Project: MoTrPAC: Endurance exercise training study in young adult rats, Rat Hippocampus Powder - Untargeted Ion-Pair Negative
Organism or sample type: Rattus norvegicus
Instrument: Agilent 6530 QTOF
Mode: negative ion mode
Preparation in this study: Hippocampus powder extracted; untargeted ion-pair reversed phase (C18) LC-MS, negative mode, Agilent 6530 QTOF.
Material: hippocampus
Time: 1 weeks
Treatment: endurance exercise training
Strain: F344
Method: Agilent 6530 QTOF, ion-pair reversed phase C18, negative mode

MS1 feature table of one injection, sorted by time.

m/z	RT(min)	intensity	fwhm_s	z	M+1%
682.257	2.39	1.1e3	6	-	-
518.100	2.39	1.0e3	12	-	-
402.159	2.41	3.9e3	10	-	-
441.153	2.41	3.8e3	12	1	23
512.080	2.41	3.1e3	15	-	-
567.191	2.41	2.9e3	9	-	-
459.125	2.41	2.5e3	14	-	-
490.101	2.41	2.3e3	8	-	-
565.181	2.41	2.1e3	9	-	-
707.204	2.41	2.1e3	8	-	-
517.139	2.41	1.9e3	15	-	-
541.128	2.41	1.9e3	20	-	-
412.113	2.41	1.6e3	11	-	-
699.115	2.41	1.5e3	13	-	-
576.156	2.41	1.4e3	9	-	-
645.172	2.41	1.3e3	8	-	-
569.187	2.41	1.3e3	7	-	-
111.021	2.41	1.2e3	9	-	-
798.244	2.41	1.2e3	6	-	-
570.140	2.41	1.2e3	6	-	-
492.097	2.41	1.2e3	9	-	-
523.056	2.41	1.2e3	13	-	-
656.172	2.41	1.2e3	11	-	-
696.203	2.41	1.1e3	6	-	-
583.153	2.41	1.1e3	11	-	-
625.131	2.41	1.1e3	11	-	-
371.187	2.41	1.1e3	4	-	-
554.128	2.43	3.8e3	13	1	29
472.125	2.43	3.2e3	12	-	-
605.160	2.43	2.3e3	11	-	-
647.181	2.43	2.1e3	7	1	51
546.041	2.43	1.8e3	22	-	-
827.217	2.43	1.6e3	8	-	-
674.142	2.43	1.5e3	10	-	-
200.057	2.43	1.5e3	7	-	-
640.165	2.43	1.5e3	8	-	-
559.163	2.43	1.5e3	7	-	-
588.065	2.43	1.5e3	16	-	-
446.066	2.43	1.4e3	21	-	-
725.176	2.43	1.4e3	11	-	-
